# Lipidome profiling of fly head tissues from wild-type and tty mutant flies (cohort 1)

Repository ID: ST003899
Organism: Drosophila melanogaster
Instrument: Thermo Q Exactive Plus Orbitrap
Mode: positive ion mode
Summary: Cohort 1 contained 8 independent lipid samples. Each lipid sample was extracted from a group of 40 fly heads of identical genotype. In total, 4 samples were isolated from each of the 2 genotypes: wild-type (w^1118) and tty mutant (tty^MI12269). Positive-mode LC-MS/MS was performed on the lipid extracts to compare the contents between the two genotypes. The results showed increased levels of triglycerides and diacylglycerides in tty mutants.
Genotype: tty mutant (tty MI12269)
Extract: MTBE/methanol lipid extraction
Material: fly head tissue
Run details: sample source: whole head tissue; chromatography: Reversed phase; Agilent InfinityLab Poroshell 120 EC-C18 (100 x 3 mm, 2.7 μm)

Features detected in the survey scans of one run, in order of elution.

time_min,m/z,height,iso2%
10.06,335.331,7.7e4,-
10.06,536.380,7.1e4,-
10.06,435.371,6.7e4,-
10.06,435.232,6.4e4,-
10.07,414.394,1.9e5,-
10.07,387.366,1.7e5,-
10.08,390.313,6.2e5,-
10.08,392.310,2.0e5,-
10.08,456.441,1.6e5,-
10.09,369.336,7.6e5,-
10.09,351.326,7.0e5,-
10.09,391.318,5.5e5,-
10.09,539.351,1.6e5,-
10.09,686.358,1.1e5,-
10.09,455.392,7.6e4,-
10.09,329.190,7.2e4,-
10.10,670.326,8.1e4,-
10.10,350.266,6.5e4,-
10.11,386.363,6.4e5,-
10.11,328.284,2.8e5,-
10.12,362.266,6.6e4,-
10.12,561.333,7.7e4,-
10.13,340.285,3.0e5,-
10.13,770.452,6.4e4,-
10.14,313.158,8.5e4,-
10.16,675.261,7.1e5,-
10.16,353.187,2.0e5,-
10.16,354.337,1.9e5,-
10.16,331.205,1.4e5,-
10.16,318.300,1.2e5,-
10.16,466.329,1.2e5,-
10.16,635.411,8.5e4,-
10.16,672.423,7.0e4,-
10.18,657.812,2.2e5,-
10.18,316.284,2.0e5,-
10.18,369.161,1.3e5,-
10.18,727.419,1.3e5,-
10.18,671.327,9.3e4,-
10.19,301.293,8.3e4,-
10.19,656.809,8.0e5,-
10.19,676.264,2.5e5,-
10.19,330.198,8.8e4,-
10.19,645.819,8.5e4,-
10.20,710.394,7.2e5,12
10.20,668.347,5.3e5,-
10.20,972.481,5.2e5,-
10.20,659.788,2.6e5,-
10.20,321.240,2.4e5,-
10.20,356.287,2.3e5,-
10.20,315.253,2.2e5,-
10.20,696.378,2.0e5,-
10.20,300.290,1.9e5,-
10.20,974.958,1.7e5,-
10.20,496.421,1.4e5,-
10.20,581.243,1.1e5,-
10.20,744.264,9.0e4,-
10.20,670.824,7.8e4,-
10.20,850.359,7.1e4,-
10.20,317.247,6.8e4,-
10.21,697.363,4.4e5,11
10.21,934.357,1.3e5,-
10.21,562.374,9.2e4,-
10.21,658.313,8.6e4,-
10.22,634.408,2.2e5,-
10.22,452.394,1.6e5,-
10.22,385.288,1.6e5,-
10.22,695.358,1.4e5,-
10.22,1013.564,1.1e5,-
10.22,977.436,1.1e5,-
10.23,337.274,3.0e5,-
10.23,335.222,1.1e5,-
10.25,697.382,8.5e4,-
10.25,393.240,8.4e4,-
10.25,377.266,7.7e5,-
10.25,537.333,3.0e5,-
10.25,309.276,2.2e5,-
10.25,388.306,8.6e4,-
10.25,386.272,7.0e4,-
10.26,515.351,5.3e5,7
10.26,690.470,6.6e4,-
10.27,898.396,4.0e5,-
10.27,304.321,1.1e5,-
10.29,429.336,8.1e5,-
10.29,442.389,1.8e5,-
10.29,376.342,1.3e5,-
10.31,900.402,7.8e4,-
10.32,430.340,2.4e5,9
10.32,547.356,2.1e5,-
10.32,451.318,1.7e5,-
10.32,307.274,9.5e4,-
10.32,554.345,7.4e4,-
10.33,354.300,2.1e5,-
10.33,383.331,6.6e4,-
10.34,505.473,3.5e5,-
10.34,311.164,1.5e5,-
10.36,408.368,1.6e5,-
10.37,330.300,9.4e4,-
10.38,516.441,8.0e4,-
10.39,305.248,1.2e5,-
10.39,669.332,7.2e4,-
10.40,443.352,8.4e4,-
10.40,465.317,7.0e4,-
10.41,347.315,8.1e4,-
10.41,648.423,7.1e4,-
10.42,546.353,6.9e5,-
10.42,454.329,8.6e4,-
10.43,504.460,6.0e5,-
10.43,526.288,4.3e5,-
10.43,985.623,2.6e5,16
10.43,326.305,2.6e5,-
10.43,1007.605,1.2e5,-
10.43,445.120,7.9e4,-
10.44,963.641,5.8e5,17
10.44,341.305,2.0e5,-
10.44,371.101,8.7e4,-
10.44,520.280,2.6e5,8
10.45,464.314,2.4e5,-
10.45,336.326,1.6e5,-
10.45,494.173,1.4e5,-
10.46,399.326,8.1e4,-
10.46,394.344,7.3e4,-
10.47,446.334,7.0e4,-
10.48,332.280,9.3e4,-
10.49,550.387,6.6e4,-
10.50,474.322,6.6e4,-
10.51,638.336,9.6e4,-
10.51,515.457,8.5e4,-
10.51,445.331,2.2e5,-
10.51,522.212,7.8e4,-
10.53,708.415,1.7e5,-
10.54,621.310,7.7e5,-
10.54,563.349,4.3e5,-
10.54,411.304,3.6e5,-
10.54,317.188,2.2e5,-
10.54,643.292,9.7e4,-
10.54,567.363,6.7e4,-
10.55,462.358,2.3e5,-
10.55,367.336,2.1e5,-
10.55,722.431,1.2e5,-
10.55,623.317,7.0e4,-
10.56,467.313,1.9e5,-
10.56,320.258,1.1e5,-
10.56,666.368,8.9e4,-
10.57,323.196,3.0e5,-
10.57,369.240,6.7e4,-
10.57,374.307,1.1e5,-
10.57,318.191,8.5e4,-
10.57,303.221,7.7e4,-
10.57,628.472,6.9e4,-
10.58,622.314,3.0e5,-
10.61,348.311,5.9e5,-
10.61,349.237,2.2e5,-
10.61,348.274,1.9e5,-
10.61,530.322,1.2e5,-
10.61,378.324,9.8e4,-
10.61,628.195,7.5e4,-
10.61,452.295,7.4e4,-
10.62,395.331,6.9e5,-
10.62,508.340,5.6e5,5
10.62,361.180,4.5e5,-
10.62,343.169,4.2e5,5
10.62,309.164,1.1e5,-
10.62,329.190,8.7e4,-
10.62,431.352,6.7e4,-
10.63,315.174,7.7e5,2
10.63,331.169,8.5e4,-
10.64,377.320,2.8e5,-
10.65,396.334,2.1e5,-
10.65,327.337,7.1e4,-
10.66,383.162,8.3e4,-
10.67,443.316,4.5e5,5
10.67,465.298,8.5e4,-
10.69,320.316,8.4e4,-
10.69,404.159,7.0e4,-
10.69,654.368,6.7e4,-
10.70,343.284,9.1e4,-
10.70,304.261,3.2e5,-
10.72,303.289,2.0e5,-
10.72,314.305,9.4e4,-
10.74,926.428,1.2e5,22
10.76,380.339,1.7e5,-
10.76,342.300,7.4e4,-
10.76,353.200,6.9e4,-
10.76,510.392,1.3e5,-
10.76,309.279,1.3e5,-
10.76,385.367,7.4e4,-
10.77,339.289,4.9e5,-
10.77,427.321,4.1e5,-
10.77,386.326,1.9e5,-
10.77,400.323,1.6e5,-
10.77,499.295,6.5e4,-
10.78,364.344,2.9e5,-
10.78,381.370,2.7e5,-
10.78,636.424,1.9e5,-
10.78,368.425,1.1e5,-
10.79,517.473,7.5e5,6
10.79,379.336,5.1e5,-
10.79,425.305,1.4e5,-
10.79,346.332,9.0e4,-
10.79,367.357,7.8e4,-
10.79,358.332,6.9e4,-
10.80,379.282,7.4e5,-
10.80,405.278,6.9e4,-
10.82,326.305,2.3e5,-
10.82,375.330,2.1e5,-
10.82,404.316,7.9e4,-
10.83,337.271,8.7e4,-
10.84,327.289,1.3e5,-
10.84,402.358,9.6e4,-
10.84,346.295,7.6e4,-
10.85,506.301,1.5e5,-
10.85,935.682,1.4e5,-
10.85,492.333,1.0e5,-
10.85,957.665,8.2e4,-
10.89,499.356,1.1e5,-
10.89,491.330,6.3e5,-
10.90,387.304,4.1e5,6
10.90,367.282,1.5e5,-
10.90,362.326,9.7e4,-
10.90,459.416,7.2e4,-
10.91,512.309,4.3e5,-
10.91,345.300,2.4e5,-
10.91,381.351,2.0e5,-
10.91,450.334,1.4e5,-
10.91,618.487,9.0e4,-
10.91,361.331,8.8e4,-
10.92,539.349,6.9e5,5
10.92,473.431,4.3e5,-
10.92,408.308,3.6e5,-
10.92,323.295,1.5e5,-
10.93,487.447,2.1e5,-
10.93,604.472,1.3e5,-
10.93,562.425,9.0e4,-
10.95,424.282,6.8e4,-
10.95,382.355,6.5e4,-
10.95,482.420,1.3e5,-
10.95,474.435,1.2e5,-
10.95,397.346,7.2e4,-
10.97,327.326,8.5e4,-
10.97,378.358,6.9e4,-
10.98,355.284,1.0e5,-
11.03,533.504,2.9e5,-
11.03,319.203,2.4e5,-
11.03,356.316,7.9e4,-
11.04,443.352,1.2e5,-
11.05,525.372,1.0e5,-
11.05,395.388,7.0e4,-
11.06,565.365,7.5e5,6
11.06,659.287,1.6e5,-
11.06,326.215,1.3e5,-
11.06,639.312,7.5e4,-
11.06,588.440,7.2e4,-
11.07,413.320,4.1e5,-
11.07,630.487,8.3e4,-
11.07,379.216,7.5e4,-
11.08,360.311,2.5e5,-
11.08,337.167,2.0e5,34
11.08,591.361,7.6e4,-
11.08,638.309,3.2e5,-
11.08,605.452,2.1e5,-
11.08,305.245,1.5e5,-
11.08,569.379,1.2e5,-
11.08,343.284,1.2e5,-
11.08,330.112,1.2e5,-
11.08,572.352,6.9e4,-
11.09,325.211,6.7e5,-
11.09,328.321,2.6e5,-
11.09,409.310,1.8e5,-
11.09,416.337,1.2e5,-
11.09,365.266,7.7e4,-
11.09,512.395,7.2e4,-
11.09,354.269,6.4e4,-
11.10,441.219,2.1e5,-
11.10,421.244,1.2e5,-
11.11,436.263,1.1e5,-
11.11,319.263,9.7e4,-
11.12,533.495,9.3e4,-
11.13,301.293,7.9e4,-
11.13,433.308,6.9e4,-
11.14,464.295,3.4e5,-
11.14,300.290,1.5e5,-
11.14,341.185,6.7e4,-
11.15,365.320,1.6e5,-
11.15,337.307,8.0e4,-
11.15,568.192,1.0e5,-
11.15,552.402,6.7e4,-
11.16,470.420,2.1e5,-
11.16,459.347,1.2e5,-
11.16,317.305,8.0e4,-
11.17,522.204,7.0e4,-
11.17,512.446,6.6e4,-
11.19,393.315,4.7e5,4
11.19,431.384,4.3e5,-
11.19,436.399,1.0e5,-
11.19,506.342,6.6e4,-
11.20,360.347,1.9e5,-
11.20,350.305,1.7e5,-
11.20,498.431,1.1e5,-
11.20,474.435,9.1e4,-
11.20,539.295,6.7e4,-
11.20,676.454,6.7e4,-
11.21,459.416,7.5e4,-
11.22,487.447,1.5e5,-
11.23,473.431,3.0e5,-
11.26,622.444,3.4e5,-
11.26,430.353,9.3e4,-
11.28,510.355,6.9e5,-
11.28,351.323,3.8e5,-
11.28,346.368,2.8e5,-
11.28,532.337,1.3e5,-
11.29,623.448,1.3e5,-
11.31,476.423,1.3e5,31
11.31,444.274,8.8e4,-
11.31,693.455,7.2e4,-
11.31,347.371,6.8e4,-
11.32,436.373,2.1e5,-
11.33,987.492,6.2e5,8
11.33,923.323,2.7e5,-
11.33,373.323,9.9e4,-
11.34,958.457,2.2e5,17
11.34,420.360,1.1e5,-
11.34,486.370,6.7e4,-
11.35,434.376,6.8e5,-
11.35,916.410,2.3e5,-
11.35,796.497,8.2e4,-
11.35,408.351,7.8e4,-
11.36,907.851,2.1e5,-
11.36,924.327,1.6e5,-
11.36,526.410,1.2e5,-
11.36,943.421,1.2e5,-
11.37,317.320,7.8e5,-
11.37,371.307,6.6e5,34
11.37,334.310,4.2e5,-
11.37,904.872,3.9e5,-
11.37,375.305,3.8e5,-
11.37,383.352,2.4e5,-
11.37,427.274,9.4e4,-
11.37,423.344,7.8e4,-
11.38,902.896,5.8e5,-
11.38,688.499,1.8e5,16
11.38,315.232,1.2e5,-
11.38,426.394,1.2e5,-
11.38,306.277,1.1e5,-
11.38,356.292,8.2e4,-
11.38,399.326,8.2e4,-
11.38,399.265,8.1e4,-
11.38,408.383,7.5e4,-
11.39,917.413,1.3e5,-
11.39,577.434,1.0e5,-
11.39,343.320,8.0e4,-
11.39,702.515,7.2e4,-
11.40,569.436,1.1e5,-
11.40,582.413,6.9e4,-
11.40,332.292,4.6e5,-
11.40,371.101,1.1e5,-
11.40,365.266,9.3e4,-
11.40,372.293,9.1e4,-
11.41,311.313,4.2e5,-
11.41,570.439,6.6e4,-
11.44,333.295,1.1e5,-
11.45,402.338,4.7e5,-
11.45,478.178,3.2e5,21
11.45,488.446,2.1e5,-
11.45,343.284,1.9e5,-
11.45,580.397,1.9e5,-
11.46,341.305,6.9e5,-
11.46,337.104,2.1e5,-
11.46,450.279,1.4e5,-
11.46,798.564,8.4e4,-
11.46,355.216,7.3e4,-
11.46,301.211,3.3e5,-
11.46,437.287,2.6e5,-
11.46,365.136,2.3e5,-
11.46,407.294,1.8e5,-
11.46,335.255,1.1e5,-
11.46,355.368,8.4e4,-
11.46,365.302,8.2e4,-
11.49,360.319,4.2e5,-
11.49,447.366,2.4e5,-
11.49,404.373,7.5e4,-
11.49,489.449,6.8e4,-
11.50,545.504,4.9e5,8
11.50,474.394,1.4e5,-
11.50,413.341,1.2e5,-
11.50,425.305,1.2e5,-
11.50,392.373,9.3e4,-
11.50,554.405,8.5e4,-
11.51,451.318,5.8e5,5
11.51,311.305,4.7e5,-
11.51,429.336,4.4e5,-
11.51,339.326,1.2e5,-
11.51,788.553,8.2e4,-
11.51,438.291,6.9e4,-
11.52,365.314,1.3e5,-
11.52,355.284,9.7e4,-
11.52,538.145,7.8e4,-
11.52,379.327,6.5e4,-
11.53,672.504,1.3e5,-
11.53,460.363,1.4e5,-
11.53,502.410,7.9e4,-
